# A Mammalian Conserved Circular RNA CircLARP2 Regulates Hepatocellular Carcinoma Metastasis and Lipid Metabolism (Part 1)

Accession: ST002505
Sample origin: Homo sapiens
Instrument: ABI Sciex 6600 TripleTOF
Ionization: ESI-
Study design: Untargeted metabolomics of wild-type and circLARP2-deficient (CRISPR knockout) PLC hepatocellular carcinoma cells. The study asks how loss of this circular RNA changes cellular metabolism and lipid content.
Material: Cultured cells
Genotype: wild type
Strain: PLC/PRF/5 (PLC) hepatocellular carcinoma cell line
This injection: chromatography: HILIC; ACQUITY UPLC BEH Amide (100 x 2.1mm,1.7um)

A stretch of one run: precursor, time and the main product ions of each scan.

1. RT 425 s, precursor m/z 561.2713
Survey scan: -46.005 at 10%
{561.2684, 100}
{543.2495, 55}
{522.2055, 44}
{543.2756, 43}
{358.1326, 25}
{478.1791, 23}
{202.0885, 19}
{328.1265, 19}
{184.0720, 14}
{228.0620, 14}
{258.0779, 14}
{402.1480, 14}
{421.1480, 14}
{460.1681, 14}

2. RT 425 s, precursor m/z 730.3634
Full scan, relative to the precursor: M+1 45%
{730.3657, 100}
{686.3207, 27}
{686.3354, 13}
{473.0768, 7}
{543.2495, 7}
{561.2717, 7}
{613.2380, 7}
{613.3285, 7}

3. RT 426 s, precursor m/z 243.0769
{78.9591, 100}
{114.0588, 6}
{96.9705, 5}
{85.0311, 3}
{199.1073, 2}

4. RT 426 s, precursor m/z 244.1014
{78.9579, 100}
{114.0573, 16}
{96.9718, 8}
{62.9671, 4}
{102.0540, 4}
{113.0690, 4}
{156.1281, 4}
{181.0987, 4}
{199.1112, 4}
{200.1078, 4}

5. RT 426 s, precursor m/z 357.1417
{75.0105, 100}
{128.0392, 100}
{74.0268, 67}
{128.0281, 67}
{146.0447, 67}
{171.0720, 67}
{59.0127, 33}
{102.0540, 33}
{114.0213, 33}
{127.0490, 33}
{145.0547, 33}
{199.1073, 33}
{225.0397, 33}
{242.1072, 33}

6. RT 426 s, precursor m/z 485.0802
{485.0835, 100}
{185.0608, 41}
{243.0220, 28}
{320.9653, 28}
{320.9753, 28}
{320.9854, 28}
{323.0354, 28}
{373.0401, 28}
{78.9641, 14}
{115.0001, 14}
{115.0514, 14}
{128.0281, 14}
{171.0058, 14}
{187.0714, 14}

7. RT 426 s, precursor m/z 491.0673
{243.0220, 100}
{78.9579, 67}
{225.0545, 13}
{327.0023, 13}
{242.2756, 10}
{244.0306, 10}
{308.9857, 10}
{227.0572, 7}
{243.0921, 3}
{247.0913, 3}
{338.9891, 3}
{447.1881, 3}
{485.0711, 3}

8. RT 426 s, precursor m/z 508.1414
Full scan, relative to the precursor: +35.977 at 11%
{243.0351, 100}
{171.0040, 100}
{78.9604, 26}
{225.0524, 10}
{243.1030, 10}
{344.9681, 10}
{120.0542, 5}
{211.0506, 5}
{244.0306, 5}
{264.1446, 5}
{326.9846, 5}
{340.0740, 5}
{358.0741, 5}
{478.2436, 5}

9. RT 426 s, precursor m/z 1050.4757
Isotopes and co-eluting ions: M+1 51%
{1050.4788, 100}
{243.0263, 6}
{243.0066, 2}
{1020.4700, 2}

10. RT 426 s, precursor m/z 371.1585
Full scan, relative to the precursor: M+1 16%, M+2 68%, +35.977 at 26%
{128.0361, 100}
{242.1138, 100}
{146.0464, 67}
{224.1006, 67}
{327.1675, 67}
{59.0127, 33}
{110.0209, 33}
{173.0848, 33}
{180.1054, 33}
{266.0870, 33}
{310.1477, 33}

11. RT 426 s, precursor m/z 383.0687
{129.0700, 100}
{207.0363, 100}
{59.0116, 50}
{89.0236, 50}
{119.0340, 50}
{124.0373, 50}
{134.0483, 50}
{143.0478, 50}
{161.0401, 50}
{170.0902, 50}
{221.0630, 50}

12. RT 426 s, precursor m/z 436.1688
{376.1431, 100}
{316.1201, 57}
{406.1422, 46}
{174.0882, 34}
{284.1329, 34}
{289.1190, 34}
{346.1305, 34}
{388.1408, 34}
{406.1705, 34}
{436.1734, 34}
{78.9579, 23}
{104.0309, 23}
{184.0758, 23}
{191.0630, 23}

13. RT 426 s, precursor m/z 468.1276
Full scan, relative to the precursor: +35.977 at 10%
{225.0481, 100}
{339.0822, 78}
{243.0198, 53}
{78.9591, 42}
{185.0608, 32}
{468.1235, 32}
{128.0329, 21}
{249.0876, 21}
{396.1321, 21}
{450.0989, 21}
{141.0699, 11}
{161.0650, 11}
{164.0299, 11}
{164.0407, 11}

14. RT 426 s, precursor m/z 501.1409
{185.0589, 100}
{225.0524, 75}
{123.0549, 50}
{243.0242, 50}
{167.0417, 25}
{170.9985, 25}
{197.0585, 25}
{219.0453, 25}
{225.0629, 25}
{249.0543, 25}
{258.0349, 25}
{338.1772, 25}
{339.0719, 25}
{386.1613, 25}

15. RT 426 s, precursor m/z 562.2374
{318.0192, 100}
{544.2258, 100}
{544.2651, 100}
{226.1181, 75}
{244.1338, 75}
{202.0825, 50}
{385.0052, 50}
{116.0649, 25}
{173.9622, 25}
{243.0329, 25}
{258.0936, 25}
{296.0361, 25}
{299.0853, 25}
{315.0592, 25}

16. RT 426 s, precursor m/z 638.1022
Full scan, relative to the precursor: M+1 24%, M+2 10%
{638.1105, 100}
{355.0573, 16}
{416.9972, 16}
{417.0230, 16}
{544.2356, 16}
{544.2552, 16}
{562.2174, 16}
{562.2541, 16}
{184.0777, 8}
{318.0242, 8}
{323.0177, 8}
{361.9987, 8}
{435.0092, 8}
{544.2782, 8}

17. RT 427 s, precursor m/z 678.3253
{678.3229, 100}
{549.2889, 14}
{133.0156, 10}
{647.3332, 10}
{638.0856, 7}
{638.3199, 7}
{232.0966, 3}
{243.0263, 3}
{307.1508, 3}
{324.1526, 3}
{325.1602, 3}
{457.2128, 3}
{464.0373, 3}
{531.2510, 3}

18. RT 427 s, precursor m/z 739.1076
{243.0285, 100}
{739.1143, 43}
{575.0268, 38}
{678.3082, 30}
{473.0768, 23}
{491.0623, 23}
{549.2790, 15}
{679.3113, 15}
{491.0405, 8}
{535.0828, 8}
{549.2526, 8}
{574.9931, 8}
{575.0706, 8}

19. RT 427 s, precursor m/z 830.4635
{830.4579, 100}
{473.0982, 12}
{786.4580, 12}
{243.0373, 8}
{243.0198, 4}
{575.0133, 4}
{678.3522, 4}
{739.0875, 4}
{771.0479, 4}
{786.4107, 4}
{827.8482, 4}

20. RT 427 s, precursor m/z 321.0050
{78.9591, 100}
{284.9861, 6}
{59.0138, 4}
{89.0262, 4}
{100.0370, 4}
{101.0218, 4}
{130.0632, 4}
{195.0045, 4}

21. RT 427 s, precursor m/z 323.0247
{78.9616, 100}
{211.0016, 68}
{59.0138, 34}
{96.9690, 34}
{111.0253, 34}
{225.0501, 34}
{59.0181, 17}
{128.0376, 17}
{150.0176, 17}
{181.0551, 17}
{241.0021, 17}

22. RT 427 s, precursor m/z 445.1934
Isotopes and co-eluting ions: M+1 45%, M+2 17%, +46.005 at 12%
{179.0433, 100}
{96.0056, 50}
{128.0344, 50}
{196.0616, 50}
{202.0744, 50}
{212.0990, 50}
{265.0038, 50}
{299.0876, 50}
{300.1602, 50}
{104.0309, 25}
{114.0167, 25}
{131.0458, 25}
{145.0614, 25}
{153.0602, 25}

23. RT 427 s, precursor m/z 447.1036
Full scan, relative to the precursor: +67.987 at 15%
{243.0284, 100}
{78.9616, 32}
{74.0256, 5}
{179.0471, 3}
{243.0920, 3}
{299.0876, 3}

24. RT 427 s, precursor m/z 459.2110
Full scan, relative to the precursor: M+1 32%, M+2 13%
{243.0219, 100}
{128.0328, 80}
{166.0860, 80}
{424.1636, 80}
{152.0675, 40}
{225.0501, 40}
{227.1058, 40}
{309.1289, 40}
{309.1388, 40}
{442.1862, 40}
{96.9649, 20}
{142.0562, 20}
{144.0764, 20}
{145.0631, 20}

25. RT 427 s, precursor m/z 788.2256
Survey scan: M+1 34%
{243.0284, 100}
{788.2280, 13}
{285.1190, 6}
{551.2169, 6}
{185.0588, 4}

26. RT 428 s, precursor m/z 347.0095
{120.0110, 100}
{175.0201, 95}
{143.0444, 27}
{102.0015, 25}
{78.9591, 23}
{85.0427, 14}
{97.0438, 14}
{99.0571, 14}
{328.9873, 14}
{86.0265, 9}
{100.0061, 9}
{131.0298, 9}
{131.0458, 9}
{177.0298, 9}

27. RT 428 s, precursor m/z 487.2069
{243.0241, 100}
{78.9616, 17}
{225.0608, 5}
{128.0329, 3}
{146.0464, 3}
{166.0860, 3}
{358.1698, 3}
{425.1483, 3}
{443.2064, 3}

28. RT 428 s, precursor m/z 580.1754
{448.0027, 100}
{179.0547, 75}
{341.1060, 75}
{243.0241, 50}
{443.1354, 50}
{520.0210, 50}
{580.1767, 50}
{318.0016, 25}
{383.0996, 25}
{383.1216, 25}
{425.1222, 25}
{427.1788, 25}
{427.2049, 25}
{448.0264, 25}

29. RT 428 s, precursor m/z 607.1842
{61.9875, 100}
{243.0285, 38}
{607.1810, 26}
{341.1035, 13}
{382.9181, 13}
{382.9401, 13}
{399.1021, 13}
{425.1338, 13}
{447.9818, 13}
{589.2520, 13}

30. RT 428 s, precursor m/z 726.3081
{682.2810, 100}
{243.0263, 33}
{461.1632, 33}
{461.1964, 33}
{505.2121, 33}
{607.3091, 33}
{682.3067, 33}
{682.3508, 33}
{683.2834, 33}

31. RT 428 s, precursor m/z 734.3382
{734.3392, 100}
{491.0685, 40}
{716.3263, 30}
{243.0220, 20}
{699.2762, 20}
{726.3080, 20}
{326.9973, 10}
{490.1037, 10}
{491.0343, 10}
{699.3134, 10}
{702.0993, 10}
{716.3563, 10}
{717.3383, 10}
{726.3231, 10}

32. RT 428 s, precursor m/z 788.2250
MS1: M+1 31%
{243.0241, 100}
{788.2165, 18}
{734.3164, 4}
{243.1052, 2}
{244.0240, 2}
{419.9607, 2}
{699.2985, 2}
{734.3354, 2}
{734.3621, 2}
{770.3652, 2}

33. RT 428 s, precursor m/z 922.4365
{922.4387, 100}
{243.0285, 77}
{244.0284, 9}
{788.2007, 9}
{788.2283, 9}
{788.3585, 9}
{878.4018, 9}
{878.4310, 9}

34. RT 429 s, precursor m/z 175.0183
{59.0127, 100}
{41.9989, 50}
{59.0170, 50}

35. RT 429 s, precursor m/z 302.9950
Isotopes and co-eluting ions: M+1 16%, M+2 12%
{175.0146, 100}
{120.0157, 37}
{143.0512, 26}
{78.9591, 24}
{86.0239, 11}
{97.0452, 11}
{99.0599, 11}
{102.0058, 11}
{85.0388, 8}
{74.0087, 6}
{128.0392, 6}
{177.0242, 6}
{99.9991, 3}
{100.9286, 3}

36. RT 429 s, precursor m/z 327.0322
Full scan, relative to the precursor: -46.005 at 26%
{100.0413, 100}
{74.0087, 66}
{115.0001, 53}
{159.0137, 40}
{174.0400, 40}
{78.9579, 27}
{117.9984, 27}
{130.0472, 27}
{151.9826, 27}
{208.0322, 27}
{59.0116, 13}
{71.0104, 13}
{113.0331, 13}
{115.0137, 13}

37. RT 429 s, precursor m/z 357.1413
{223.1214, 100}
{115.0016, 45}
{128.0361, 45}
{242.1138, 34}
{59.0138, 22}
{71.0151, 22}
{75.0105, 22}
{88.0426, 22}
{145.0631, 22}
{225.0481, 22}
{241.1331, 22}
{78.9604, 11}
{88.0492, 11}
{109.0371, 11}

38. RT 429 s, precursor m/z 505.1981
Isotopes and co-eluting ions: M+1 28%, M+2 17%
{358.1352, 100}
{376.1485, 32}
{128.0345, 29}
{478.1852, 29}
{487.1809, 29}
{146.0413, 23}
{148.0468, 17}
{161.0543, 17}
{228.0641, 17}
{241.0458, 17}
{328.1213, 17}
{78.9566, 12}
{102.0540, 12}
{127.0506, 12}

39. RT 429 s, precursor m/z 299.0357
{74.0256, 100}
{139.0561, 75}
{141.0666, 75}
{144.0495, 75}
{85.0375, 50}
{157.0600, 50}
{176.0198, 50}
{178.0164, 50}
{223.0332, 50}
{78.9604, 25}
{82.0249, 25}
{110.0474, 25}
{111.0579, 25}
{113.0660, 25}

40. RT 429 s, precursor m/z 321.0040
{78.9591, 100}
{284.9838, 8}
{100.0398, 5}
{59.0127, 4}
{156.9280, 4}
{125.0330, 2}
{174.9514, 2}
{176.9905, 2}
{205.0516, 2}
{302.9958, 2}

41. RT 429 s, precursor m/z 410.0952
{78.9604, 100}
{214.0435, 68}
{171.0040, 54}
{153.0012, 20}
{122.9863, 16}
{325.0791, 10}
{343.0994, 10}
{113.0346, 7}
{140.0038, 7}
{178.8855, 7}
{185.0226, 7}
{207.0544, 7}
{281.0904, 7}
{96.9663, 3}

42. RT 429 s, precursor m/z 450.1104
{134.0483, 100}
{274.0837, 100}
{113.0391, 75}
{96.9691, 50}
{131.0490, 50}
{135.0441, 50}
{143.0461, 50}
{157.0583, 50}
{196.1069, 50}
{196.1167, 50}
{210.9996, 50}
{214.0415, 50}
{240.1043, 50}
{286.1022, 50}

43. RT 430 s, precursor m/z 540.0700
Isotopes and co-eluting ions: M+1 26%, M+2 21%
{296.0433, 100}
{243.0241, 99}
{175.0146, 74}
{120.0126, 26}
{78.9604, 12}
{177.0279, 12}
{328.0450, 9}
{426.0121, 9}
{143.0444, 6}
{151.9792, 6}
{151.9913, 6}
{157.0671, 6}
{158.9216, 6}
{272.9682, 6}

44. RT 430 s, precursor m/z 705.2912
{705.2899, 100}
{558.2530, 84}
{346.0599, 36}
{429.2083, 16}
{558.0604, 12}
{146.0413, 8}
{514.2565, 8}
{128.0392, 4}
{201.0830, 4}
{201.1029, 4}
{243.0110, 4}
{245.1140, 4}
{365.0635, 4}
{411.1870, 4}

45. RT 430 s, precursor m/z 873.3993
{873.3948, 100}
{855.3708, 19}
{558.2463, 15}
{705.3011, 15}
{705.3310, 8}
{346.0520, 4}
{429.2054, 4}
{429.2228, 4}
{558.2164, 4}
{558.2895, 4}
{630.2936, 4}
{661.2714, 4}
{706.2903, 4}
{708.9704, 4}

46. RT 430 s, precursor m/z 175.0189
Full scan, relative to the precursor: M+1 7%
{59.0138, 100}

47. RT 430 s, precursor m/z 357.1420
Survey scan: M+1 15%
{78.9579, 100}
{214.0497, 96}
{171.0077, 87}
{152.9942, 34}
{242.1137, 34}
{223.1256, 27}
{325.0791, 27}
{241.1287, 21}
{88.0439, 14}
{115.0016, 14}
{127.0522, 14}
{128.0297, 14}
{145.0547, 14}
{224.1069, 14}

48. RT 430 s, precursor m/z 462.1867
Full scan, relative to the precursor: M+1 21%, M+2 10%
{96.0084, 100}
{179.0453, 86}
{328.1238, 46}
{299.0877, 39}
{418.2031, 36}
{131.0442, 28}
{243.0263, 28}
{448.1602, 28}
{113.0316, 21}
{144.0815, 21}
{153.0690, 21}
{213.0989, 21}
{228.0619, 21}
{342.1345, 21}

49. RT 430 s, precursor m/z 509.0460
{243.0285, 100}
{344.9759, 24}
{78.9616, 20}
{326.9617, 5}
{96.0098, 3}
{179.0453, 3}
{242.2690, 3}
{324.1349, 3}
{448.1662, 3}

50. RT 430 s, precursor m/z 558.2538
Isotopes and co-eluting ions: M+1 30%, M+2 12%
{558.2496, 100}
{429.2112, 34}
{346.0520, 21}
{243.0285, 12}
{128.0329, 8}
{201.1049, 8}
{78.9628, 4}
{430.2161, 4}
{408.0133, 3}
{411.1984, 3}
{514.2693, 3}
{96.9649, 2}
{146.0413, 2}
{210.9914, 2}

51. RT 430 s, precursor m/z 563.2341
{563.2407, 100}
{519.2138, 96}
{399.1638, 62}
{558.2463, 54}
{299.1071, 44}
{384.9831, 34}
{319.0248, 28}
{519.1946, 28}
{346.0468, 22}
{443.1857, 22}
{282.0760, 17}
{323.0277, 17}
{343.1281, 17}
{346.0625, 17}

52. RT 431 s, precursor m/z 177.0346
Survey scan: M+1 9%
{76.9715, 100}
{94.9786, 50}

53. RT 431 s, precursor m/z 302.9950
{78.9578, 100}
{128.0328, 32}
{113.0361, 26}
{102.0582, 13}
{96.0056, 6}
{98.0207, 6}
{114.0212, 6}
{131.0442, 6}
{243.0175, 6}

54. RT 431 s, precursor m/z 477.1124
{243.0240, 100}
{233.0737, 19}
{78.9641, 15}
{215.0664, 12}
{241.0435, 8}
{256.1378, 8}
{311.0936, 8}
{328.1288, 8}
{358.1377, 8}
{78.9503, 4}
{133.0058, 4}
{152.9976, 4}
{159.0739, 4}
{197.0525, 4}

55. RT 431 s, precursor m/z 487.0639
{243.0240, 100}
{78.9591, 17}

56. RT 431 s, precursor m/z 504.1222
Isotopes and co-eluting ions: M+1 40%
{243.0284, 100}
{78.9628, 12}
{78.9566, 9}
{260.0861, 9}
{145.0597, 3}
{242.0787, 3}
{244.0239, 3}
{412.1676, 3}
{460.1979, 3}
{469.1849, 3}
{469.2245, 3}
{487.2427, 3}

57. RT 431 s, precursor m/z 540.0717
{243.0284, 100}
{296.0384, 87}
{175.0182, 51}
{120.0125, 22}
{78.9616, 11}
{151.9878, 11}
{143.0461, 9}
{272.9565, 7}
{328.0372, 7}
{408.0132, 7}
{96.9676, 4}
{158.9268, 4}
{177.0335, 4}
{260.0861, 4}

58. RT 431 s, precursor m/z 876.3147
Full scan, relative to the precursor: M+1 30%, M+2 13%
{876.3204, 100}
{243.0284, 5}
{290.0874, 3}
{296.0384, 3}
{120.0156, 2}
{175.0108, 2}
{177.0353, 1}
{243.0131, 1}
{466.1493, 1}
{540.1945, 1}
{873.5233, 1}
{873.5773, 1}
{296.0626, 1}
{426.0148, 1}

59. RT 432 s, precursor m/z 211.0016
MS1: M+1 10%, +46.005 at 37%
{78.9578, 100}
{120.9735, 100}
{62.9615, 50}
{87.0067, 50}

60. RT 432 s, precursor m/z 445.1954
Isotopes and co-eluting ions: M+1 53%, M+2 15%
{128.0344, 100}
{78.9591, 67}
{127.0474, 67}
{243.0328, 67}
{258.1477, 67}
{265.0130, 67}
{293.1588, 67}
{330.1631, 67}
{427.1728, 67}
{113.0361, 33}
{146.0429, 33}
{154.0597, 33}
{180.0940, 33}
{185.0550, 33}
